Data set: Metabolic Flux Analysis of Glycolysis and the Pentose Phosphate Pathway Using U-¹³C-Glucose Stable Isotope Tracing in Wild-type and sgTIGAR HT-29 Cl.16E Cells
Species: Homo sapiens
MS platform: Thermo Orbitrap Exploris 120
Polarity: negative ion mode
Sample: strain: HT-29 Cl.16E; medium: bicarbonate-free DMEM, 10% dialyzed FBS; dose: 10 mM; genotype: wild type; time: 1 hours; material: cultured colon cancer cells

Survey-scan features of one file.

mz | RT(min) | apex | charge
239.129 | 0.55 | 2.4e5 | -
267.160 | 0.55 | 2.3e5 | -
395.208 | 0.55 | 2.2e5 | -
676.383 | 0.55 | 2.2e5 | 1
229.144 | 0.55 | 2.2e5 | -
281.059 | 0.55 | 2.1e5 | -
711.381 | 0.55 | 2.0e5 | -
281.140 | 0.55 | 2.0e5 | -
93.035 | 0.55 | 1.9e5 | -
409.236 | 0.55 | 1.9e5 | -
498.289 | 0.55 | 1.8e6 | 1
450.263 | 0.55 | 1.5e6 | 1
329.191 | 0.55 | 1.4e6 | -
134.047 | 0.55 | 9.3e5 | -
452.278 | 0.55 | 8.9e5 | 1
476.278 | 0.55 | 5.7e5 | 1
343.212 | 0.55 | 4.6e5 | -
296.082 | 0.55 | 4.5e5 | -
397.187 | 0.55 | 4.2e5 | -
777.449 | 0.55 | 4.1e5 | 1
637.163 | 0.55 | 3.8e5 | -
331.249 | 0.55 | 3.1e5 | -
129.092 | 0.55 | 3.1e5 | -
396.087 | 0.55 | 2.7e5 | -
264.158 | 0.55 | 2.5e5 | -
262.976 | 0.55 | 2.0e5 | -
415.095 | 0.56 | 1.6e6 | 1
171.060 | 0.56 | 1.2e6 | 1
667.190 | 0.56 | 8.2e5 | 1
514.140 | 0.56 | 4.3e5 | -
751.434 | 0.56 | 3.4e5 | 1
355.073 | 0.56 | 3.3e5 | -
71.991 | 0.56 | 3.0e5 | -
433.017 | 0.56 | 2.8e5 | -
76.003 | 0.56 | 2.8e5 | -
158.061 | 0.56 | 2.3e5 | -
828.424 | 0.56 | 2.1e5 | -
188.039 | 0.56 | 6.8e5 | -
171.103 | 0.56 | 3.6e5 | -
391.050 | 0.56 | 2.6e5 | -
146.966 | 0.57 | 1.7e6 | -
307.112 | 0.58 | 2.3e5 | -
154.947 | 0.58 | 2.0e5 | -
188.986 | 0.59 | 7.4e5 | 1
168.989 | 0.72 | 6.6e5 | -
143.991 | 0.74 | 3.1e5 | -
192.049 | 0.79 | 9.2e5 | -
371.059 | 0.80 | 3.4e5 | -
115.076 | 0.80 | 2.8e5 | -
182.046 | 0.82 | 6.8e5 | 1
119.947 | 0.82 | 3.0e5 | -
111.020 | 0.83 | 6.9e5 | -
141.017 | 0.84 | 2.0e6 | -
129.056 | 0.86 | 1.2e6 | -
168.989 | 0.86 | 6.2e5 | -
214.033 | 0.87 | 2.2e5 | -
116.929 | 0.89 | 6.5e5 | -
165.078 | 0.89 | 2.4e5 | -
80.965 | 0.90 | 2.3e5 | -
168.989 | 0.91 | 6.2e5 | -
80.965 | 0.91 | 3.4e5 | -
143.991 | 0.93 | 3.3e5 | -
85.004 | 0.93 | 2.6e5 | -
116.929 | 0.95 | 7.2e5 | -
168.989 | 0.95 | 6.4e5 | -
122.061 | 0.96 | 4.1e5 | -
142.087 | 0.96 | 2.9e5 | -
143.991 | 0.96 | 3.4e5 | -
138.056 | 0.98 | 4.7e5 | -
119.947 | 0.98 | 3.6e5 | -
143.991 | 0.99 | 3.6e5 | -
143.991 | 1.00 | 3.8e5 | -
141.017 | 1.02 | 2.0e6 | -
168.989 | 1.03 | 6.3e5 | -
183.066 | 1.03 | 2.1e5 | -
139.076 | 1.05 | 2.8e5 | -
73.030 | 1.05 | 2.7e5 | -
134.895 | 1.05 | 2.2e5 | -
116.929 | 1.06 | 6.7e5 | -
150.056 | 1.07 | 4.8e5 | -
119.947 | 1.07 | 3.5e5 | -
223.028 | 1.07 | 1.5e6 | -
168.989 | 1.07 | 6.4e5 | -
143.991 | 1.07 | 3.3e5 | -
457.034 | 1.07 | 2.9e5 | -
375.031 | 1.08 | 8.7e5 | -
184.070 | 1.08 | 1.2e6 | 1
116.929 | 1.09 | 6.7e5 | -
290.026 | 1.09 | 2.4e5 | -
158.082 | 1.09 | 1.9e5 | -
438.027 | 1.09 | 5.7e5 | 1
205.048 | 1.09 | 1.9e5 | -
287.051 | 1.09 | 3.6e5 | 1
139.076 | 1.10 | 9.6e5 | 1
268.044 | 1.10 | 6.8e5 | -
116.929 | 1.10 | 6.4e5 | -
168.989 | 1.11 | 6.7e5 | -
376.034 | 1.12 | 1.9e5 | -
73.030 | 1.14 | 2.9e5 | -
85.004 | 1.15 | 3.9e5 | -
